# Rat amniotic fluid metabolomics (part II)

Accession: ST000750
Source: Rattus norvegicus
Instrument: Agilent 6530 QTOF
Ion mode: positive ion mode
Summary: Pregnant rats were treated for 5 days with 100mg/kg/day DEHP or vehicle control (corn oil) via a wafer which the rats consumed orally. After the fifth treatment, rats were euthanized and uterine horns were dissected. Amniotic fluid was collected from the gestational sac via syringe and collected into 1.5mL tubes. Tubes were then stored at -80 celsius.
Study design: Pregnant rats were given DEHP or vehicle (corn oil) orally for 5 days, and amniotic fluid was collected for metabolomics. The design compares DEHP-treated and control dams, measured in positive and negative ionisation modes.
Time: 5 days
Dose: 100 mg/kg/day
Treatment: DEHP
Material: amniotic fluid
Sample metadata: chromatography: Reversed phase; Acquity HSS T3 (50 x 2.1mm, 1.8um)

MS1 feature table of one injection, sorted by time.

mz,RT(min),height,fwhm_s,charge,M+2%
170.991,15.96,1.9e3,4,-,-
97.970,15.97,5.6e3,485,-,-
245.104,15.97,5.5e3,3,-,-
247.131,15.98,5.1e3,6,-,-
223.123,15.98,4.2e3,9,-,-
225.146,15.99,2.6e3,23,-,-
132.102,16.00,2.4e3,97,-,-
186.990,16.02,3.4e3,37,-,-
923.013,16.02,2.3e3,110,-,-
140.068,16.03,1.8e3,19,-,-
140.993,16.04,3.5e3,5,-,-
156.991,16.05,2.2e3,10,-,-
265.178,16.08,2.3e3,7,-,-
211.169,16.15,3.3e3,6,1,-
140.583,16.15,2.6e3,6,-,-
477.368,16.16,3.0e3,6,1,-
175.148,16.16,1.9e3,6,-,-
161.096,16.17,7.1e3,6,2,-
268.189,16.17,6.5e3,7,1,-
133.575,16.17,3.4e3,6,-,-
193.158,16.17,3.1e3,6,-,-
266.152,16.17,2.9e3,3,-,-
312.149,16.17,6.5e3,6,1,-
298.181,16.17,2.5e3,8,-,-
154.089,16.17,2.5e3,6,-,-
129.027,16.19,2.5e3,10,-,-
136.039,16.19,1.9e3,7,-,-
183.081,16.20,2.7e3,4,-,-
178.123,16.22,1.7e3,52,-,-
151.036,16.23,2.7e3,99,-,-
173.978,16.23,1.9e3,7,-,-
86.960,16.27,1.8e3,56,-,-
140.987,16.32,3.1e3,12,-,-
186.987,16.35,3.5e3,16,1,-
112.007,16.36,1.7e3,123,-,-
173.975,16.38,2.2e3,11,-,-
222.960,16.40,2.2e3,138,-,-
441.189,16.43,3.3e3,5,1,-
139.967,16.43,2.9e3,53,-,-
129.027,16.44,2.5e3,22,-,-
140.994,16.52,3.5e3,9,-,-
156.991,16.52,2.2e3,26,-,-
289.178,16.53,2.9e3,4,1,-
136.042,16.53,1.8e3,5,-,-
170.991,16.55,1.9e3,11,-,-
140.962,16.56,2.0e3,9,-,-
224.097,16.57,5.1e3,6,-,-
271.089,16.57,3.1e3,5,-,-
737.372,16.60,3.1e3,4,1,15
329.137,16.62,6.2e3,5,1,-
136.040,16.62,1.8e3,3,-,-
170.995,16.66,1.7e3,9,-,-
235.162,16.69,2.5e3,5,-,-
343.153,16.70,3.4e3,4,1,-
275.161,16.70,2.0e3,5,-,-
140.988,16.71,3.5e3,11,-,-
149.006,16.72,1.8e3,8,-,-
170.990,16.74,1.7e3,28,-,-
257.116,16.75,5.9e3,7,-,-
129.026,16.75,2.8e3,18,-,-
131.947,16.76,1.7e3,10,-,-
144.984,16.77,3.0e3,47,-,-
299.166,16.77,2.1e3,7,-,-
397.143,16.77,2.0e3,4,-,-
199.072,16.77,1.9e3,6,2,-
443.139,16.78,2.6e3,5,-,-
173.976,16.81,1.9e3,27,-,-
170.994,16.81,1.7e3,8,-,-
168.016,16.82,2.3e3,124,-,-
221.150,16.86,1.9e3,8,-,-
156.991,16.87,1.9e3,17,-,-
245.152,16.90,5.5e3,5,-,-
223.167,16.90,2.2e3,5,-,-
168.984,16.91,3.9e3,304,-,-
143.032,16.91,2.9e3,86,-,-
246.151,16.91,2.2e3,7,-,-
348.992,16.94,3.0e3,9,-,-
214.918,16.94,2.5e3,153,-,-
348.989,16.95,3.3e3,6,1,108
155.029,16.96,1.8e3,56,-,-
136.042,16.97,2.2e3,19,-,-
142.064,16.97,1.9e3,4,-,-
257.171,16.99,3.0e3,6,-,-
149.005,17.00,1.7e3,66,-,-
140.962,17.01,2.1e3,5,-,-
251.133,17.05,2.8e3,4,-,-
259.095,17.06,4.1e3,5,-,-
239.159,17.08,1.6e3,5,-,-
140.993,17.08,3.7e3,38,-,-
331.152,17.12,3.9e3,5,-,-
129.026,17.12,3.0e3,8,-,-
207.136,17.12,2.1e3,5,-,-
249.113,17.13,5.2e3,5,-,-
156.994,17.13,1.8e3,11,-,-
302.270,17.14,2.7e3,6,1,-
214.921,17.15,1.9e3,4,-,-
318.300,17.17,1.8e3,5,-,-
151.036,17.18,2.5e3,66,-,-
371.186,17.18,2.9e3,5,1,-
178.121,17.18,1.6e3,3,-,-
227.161,17.22,1.9e3,8,-,-
156.992,17.23,2.1e3,39,-,-
275.162,17.24,2.8e3,5,-,-
170.988,17.25,1.9e3,5,-,-
140.962,17.26,2.4e3,4,-,-
136.041,17.27,2.0e3,9,-,-
826.075,17.28,2.5e3,5,3,-
173.974,17.28,2.0e3,26,-,-
271.168,17.29,3.3e3,4,1,-
239.169,17.30,2.3e3,4,-,-
230.248,17.32,8.0e3,5,1,-
195.583,17.32,6.4e3,5,-,-
282.205,17.32,3.0e3,7,-,-
349.139,17.33,1.8e3,6,-,-
376.261,17.33,4.3e3,5,1,-
273.146,17.33,3.1e3,4,1,-
207.608,17.34,2.1e3,5,-,-
393.287,17.34,1.7e3,6,-,-
491.182,17.35,4.1e3,5,1,46
136.045,17.38,1.8e3,4,-,-
158.053,17.38,4.1e3,6,2,-
168.985,17.38,3.4e3,15,-,-
149.060,17.38,2.4e3,6,-,-
144.984,17.39,3.4e3,64,-,-
309.205,17.41,1.8e3,10,1,-
277.181,17.42,3.4e3,5,1,-
133.974,17.42,1.7e3,168,-,-
374.169,17.43,1.8e3,5,-,-
178.581,17.43,1.7e3,5,-,-
209.153,17.43,2.9e3,4,-,-
311.118,17.43,2.6e3,5,-,-
174.087,17.44,2.6e3,4,-,-
227.165,17.45,3.9e3,5,-,-
136.039,17.45,2.2e3,7,-,-
274.275,17.46,2.8e3,6,-,-
159.998,17.46,1.8e3,44,-,-
140.962,17.48,2.4e3,5,-,-
173.974,17.48,1.8e3,10,-,-
170.989,17.49,1.7e3,4,-,-
139.968,17.50,2.7e3,35,-,-
417.145,17.51,2.3e3,5,1,41
156.989,17.53,2.0e3,7,-,-
409.162,17.53,2.1e3,5,-,-
334.295,17.53,1.9e3,6,-,-
194.149,17.56,6.7e3,3,-,-
214.920,17.58,2.1e3,9,-,-
96.962,17.59,4.8e3,526,-,-
249.182,17.59,2.1e3,4,-,-
284.223,17.59,1.8e3,3,-,-
243.104,17.59,1.7e3,9,-,-
296.220,17.60,3.6e3,6,-,-
264.193,17.60,2.2e3,6,-,-
209.154,17.60,2.2e3,5,-,-
243.099,17.60,1.9e3,5,-,-
339.181,17.61,1.8e3,6,-,-
140.993,17.62,3.9e3,25,-,-
170.991,17.63,1.7e3,9,-,-
373.236,17.63,4.3e3,5,1,-
351.251,17.63,2.5e3,3,-,-
253.177,17.63,1.7e3,9,-,-
333.241,17.64,7.2e3,4,1,-
430.227,17.64,2.2e3,5,-,-
267.163,17.65,1.8e3,4,-,-
101.964,17.66,1.8e3,80,-,-
296.212,17.68,2.3e3,5,-,-
923.013,17.68,2.1e3,196,-,-
317.174,17.68,5.5e3,5,1,-
155.030,17.68,1.9e3,55,-,-
152.948,17.68,1.7e3,119,-,-
295.191,17.69,8.2e3,5,-,-
273.182,17.69,5.0e3,4,1,-
187.586,17.69,2.3e3,5,-,-
136.041,17.69,2.0e3,6,-,-
279.100,17.70,2.5e3,3,-,-
230.248,17.71,7.6e3,5,-,-
269.174,17.71,4.0e3,6,1,-
237.151,17.71,2.3e3,4,-,-
129.027,17.77,3.3e3,68,-,-
173.973,17.77,1.9e3,8,-,-
207.138,17.80,2.0e3,6,-,-
156.990,17.81,2.1e3,21,-,-
221.152,17.83,2.2e3,8,-,-
142.065,17.85,1.7e3,7,-,-
409.260,17.89,3.8e3,5,1,-
581.300,17.89,2.5e3,5,1,-
117.957,17.89,1.7e3,4,-,-
479.337,17.90,3.2e3,5,1,-
245.116,17.93,8.2e3,5,-,-
296.219,17.93,2.1e3,16,1,-
253.174,17.93,1.6e3,9,-,-
280.189,17.96,4.9e3,5,-,-
829.376,17.96,2.9e3,6,1,48
139.971,17.97,2.2e3,5,-,-
111.117,17.98,2.4e3,5,-,-
148.582,17.98,2.3e3,5,-,-
129.127,17.99,2.5e3,5,-,-
660.165,17.99,2.3e3,17,-,-
301.134,18.00,4.9e3,5,-,-
244.262,18.03,1.7e3,4,-,-
143.032,18.03,2.5e3,37,-,-
291.193,18.05,2.5e3,10,-,-
136.042,18.05,2.0e3,17,-,-
113.964,18.06,5.4e3,495,-,-
178.123,18.07,1.6e3,67,-,-
140.990,18.08,3.7e3,12,-,-
200.025,18.08,2.9e3,196,-,-
112.007,18.08,1.7e3,154,-,-
173.974,18.08,2.0e3,46,-,-
225.147,18.11,2.0e3,5,-,-
123.004,18.12,5.1e3,578,-,-
285.146,18.13,1.7e3,6,-,-
132.102,18.13,2.2e3,159,-,-
253.170,18.13,1.7e3,8,-,-
267.191,18.14,1.7e3,13,-,-
755.338,18.14,1.7e3,7,1,-
140.962,18.15,2.6e3,5,-,-
170.993,18.15,1.8e3,12,-,-
296.220,18.15,1.8e3,10,-,-
148.581,18.16,2.5e3,5,-,-
199.169,18.17,4.5e3,5,1,-
111.117,18.17,4.2e3,5,1,-
118.086,18.17,1.8e3,177,-,-
301.133,18.18,3.5e3,6,-,-
144.984,18.18,2.9e3,27,-,-
200.024,18.18,2.7e3,49,-,-
197.553,18.19,4.6e3,5,2,-
315.126,18.19,3.8e3,4,-,-
177.039,18.19,2.6e3,5,2,-
186.987,18.20,4.6e3,133,-,-
399.076,18.20,2.4e3,5,1,-
519.330,18.23,3.8e3,5,1,-
207.136,18.23,2.3e3,6,-,-
497.348,18.23,2.2e3,4,1,-
275.162,18.23,3.3e3,5,-,-
581.302,18.23,1.9e3,5,1,-
253.180,18.24,2.1e3,4,1,-
139.968,18.27,2.6e3,32,-,-
142.067,18.27,1.8e3,5,-,-
253.176,18.28,2.3e3,8,-,-
646.188,18.28,1.9e3,6,-,-
684.164,18.29,5.1e3,5,1,12
140.962,18.29,2.7e3,3,-,-
700.131,18.29,1.7e3,4,-,-
101.966,18.29,1.6e3,4,-,-
614.178,18.30,7.0e3,4,1,-
348.080,18.31,3.1e3,6,2,-
144.982,18.32,2.9e3,4,-,-
337.209,18.33,2.1e3,3,-,-
136.043,18.33,1.7e3,5,-,-
111.010,18.37,1.7e3,260,-,-
273.112,18.38,6.5e3,4,-,-
633.255,18.38,5.9e3,5,1,12
279.144,18.38,2.6e3,7,-,-
168.016,18.38,2.2e3,19,-,-
267.185,18.38,1.9e3,14,-,-
243.093,18.38,3.8e3,5,-,-
634.254,18.38,2.3e3,4,1,-
197.086,18.39,3.7e3,6,-,-
284.117,18.39,3.0e3,5,-,-
254.085,18.39,2.5e3,6,-,-
297.112,18.39,2.4e3,6,1,-
285.105,18.40,6.4e3,5,1,-
295.112,18.40,2.4e3,5,-,-
297.117,18.40,2.2e3,6,-,-
461.194,18.40,1.9e3,5,-,-
140.992,18.42,4.0e3,25,-,-
194.118,18.42,3.6e3,134,-,-
253.174,18.42,1.7e3,13,-,-
140.962,18.43,2.6e3,6,-,-
437.196,18.45,4.5e3,5,1,-
173.976,18.45,2.2e3,3,-,-
129.027,18.46,3.1e3,29,-,-
151.036,18.47,2.6e3,29,-,-
136.043,18.48,1.7e3,6,-,-
273.145,18.51,3.9e3,4,-,-
251.159,18.51,2.2e3,7,-,-
235.165,18.51,1.8e3,6,-,-
294.204,18.55,1.7e3,5,-,-
290.208,18.58,2.5e3,5,-,-
214.918,18.58,2.9e3,68,-,-
136.039,18.61,1.9e3,5,-,-
519.329,18.62,2.7e3,4,1,-
581.302,18.62,1.7e3,4,1,-
221.151,18.63,2.2e3,8,-,-
419.242,18.64,5.4e3,4,1,-
256.132,18.65,3.0e3,4,-,-
311.218,18.68,2.3e3,8,-,-
583.256,18.68,6.3e3,5,1,9
304.301,18.68,3.0e3,7,-,-
228.196,18.70,5.0e3,7,-,-
214.919,18.71,2.3e3,9,-,-
241.177,18.73,2.1e3,6,-,-
139.970,18.73,2.5e3,28,-,-
140.962,18.75,2.8e3,9,-,-
315.157,18.76,2.7e3,5,-,-
220.167,18.77,6.6e3,5,-,-
198.185,18.77,5.1e3,5,-,-
221.162,18.77,1.7e3,4,-,-
140.993,18.79,4.4e3,21,-,-
239.160,18.79,1.8e3,24,-,-
351.248,18.84,3.7e3,5,-,-
435.207,18.84,3.4e3,3,1,14
430.228,18.85,2.2e3,5,1,-
135.117,18.86,7.6e3,5,1,-
153.591,18.86,6.0e3,4,2,-
153.127,18.86,5.1e3,5,-,-
311.231,18.86,3.4e3,5,-,-
145.087,18.86,2.5e3,6,-,-
174.105,18.86,2.3e3,6,2,-
235.164,18.86,1.7e3,9,-,-
278.210,18.87,6.7e3,6,1,-
97.981,18.87,4.9e3,3,-,-
256.227,18.87,4.5e3,6,1,-
311.226,18.87,4.1e3,4,-,-
121.097,18.87,2.5e3,3,-,-
222.959,18.88,1.9e3,62,-,-
252.129,18.88,3.3e3,17,-,-
167.134,18.88,1.7e3,5,-,-
581.299,18.93,7.0e3,5,1,-
319.197,18.93,3.6e3,3,1,-
479.337,18.94,6.9e3,5,1,9
129.027,18.94,3.4e3,39,-,-
461.327,18.94,2.8e3,5,1,-
241.178,18.95,2.0e3,4,-,-
265.179,18.97,4.4e3,6,1,-
315.158,18.97,2.4e3,5,-,-
273.148,19.01,2.4e3,5,-,-
347.185,19.01,2.2e3,6,-,-
253.172,19.05,1.7e3,10,-,-
252.131,19.06,1.8e3,4,-,-
630.194,19.07,1.8e3,6,1,-
155.028,19.07,1.6e3,42,-,-
343.295,19.08,5.4e3,5,1,-
365.277,19.08,3.1e3,5,1,-
243.136,19.08,2.1e3,10,-,-
289.178,19.08,1.9e3,6,-,-
221.153,19.08,1.8e3,12,-,-
140.962,19.08,2.5e3,9,-,-
503.336,19.08,1.7e3,5,1,-
241.179,19.09,2.0e3,7,-,-
140.992,19.10,4.8e3,24,-,-
97.980,19.11,4.6e3,3,-,-
265.166,19.11,3.9e3,4,-,-
135.116,19.12,6.3e3,5,1,-
153.127,19.12,5.7e3,4,-,-
153.591,19.12,5.1e3,5,2,-
145.085,19.12,2.6e3,5,-,-
174.104,19.13,2.4e3,5,-,-
244.225,19.13,1.9e3,4,-,-
214.918,19.15,2.8e3,19,-,-
152.948,19.17,1.9e3,88,-,-
253.176,19.18,2.0e3,13,1,-
247.929,19.18,1.7e3,13,-,-
233.190,19.20,4.1e3,5,1,-
173.974,19.21,2.0e3,71,-,-
267.186,19.22,1.7e3,4,-,-
299.163,19.24,5.6e3,5,1,-
139.970,19.24,2.2e3,10,-,-
136.044,19.25,1.6e3,4,-,-
144.983,19.27,3.3e3,59,-,-
214.920,19.28,2.9e3,4,-,-
233.187,19.28,2.1e3,6,-,-
273.183,19.30,7.4e3,7,1,-
293.206,19.35,2.8e3,5,-,-
249.180,19.37,1.7e3,7,-,-
156.991,19.38,2.5e3,86,-,-
136.042,19.39,1.8e3,4,-,-
194.594,19.39,2.5e3,4,-,-
235.166,19.39,2.3e3,9,-,-
142.972,19.40,4.9e3,51,-,-
140.962,19.40,2.8e3,21,-,-
200.024,19.40,2.8e3,48,-,-
337.234,19.40,2.1e3,45,-,-
140.994,19.44,5.1e3,28,-,-
144.984,19.44,3.4e3,29,-,-
265.179,19.48,1.7e3,44,-,-
727.186,19.49,1.9e3,7,-,-
726.786,19.49,3.6e3,7,-,-
726.588,19.49,2.8e3,6,-,-
726.985,19.49,2.6e3,7,-,-
185.998,19.50,1.7e3,22,-,-
139.970,19.51,2.4e3,15,-,-
726.390,19.51,1.6e3,7,-,-
251.200,19.53,5.5e3,4,1,-
289.178,19.54,4.4e3,5,1,-
267.193,19.54,2.9e3,18,1,-
597.329,19.55,2.1e3,6,-,-
427.321,19.55,1.9e3,5,-,-
351.245,19.55,1.6e3,4,-,-
293.206,19.59,2.8e3,5,-,-
584.262,19.59,1.8e3,6,-,-
178.580,19.61,2.7e3,4,-,-
613.265,19.61,2.3e3,4,1,-
185.589,19.63,4.9e3,5,2,-
583.256,19.63,4.5e3,6,-,-
277.182,19.63,3.8e3,5,-,-
194.594,19.63,2.9e3,5,-,-
332.329,19.63,2.5e3,3,1,-
393.159,19.64,3.3e3,4,1,-
501.319,19.65,3.6e3,5,1,-
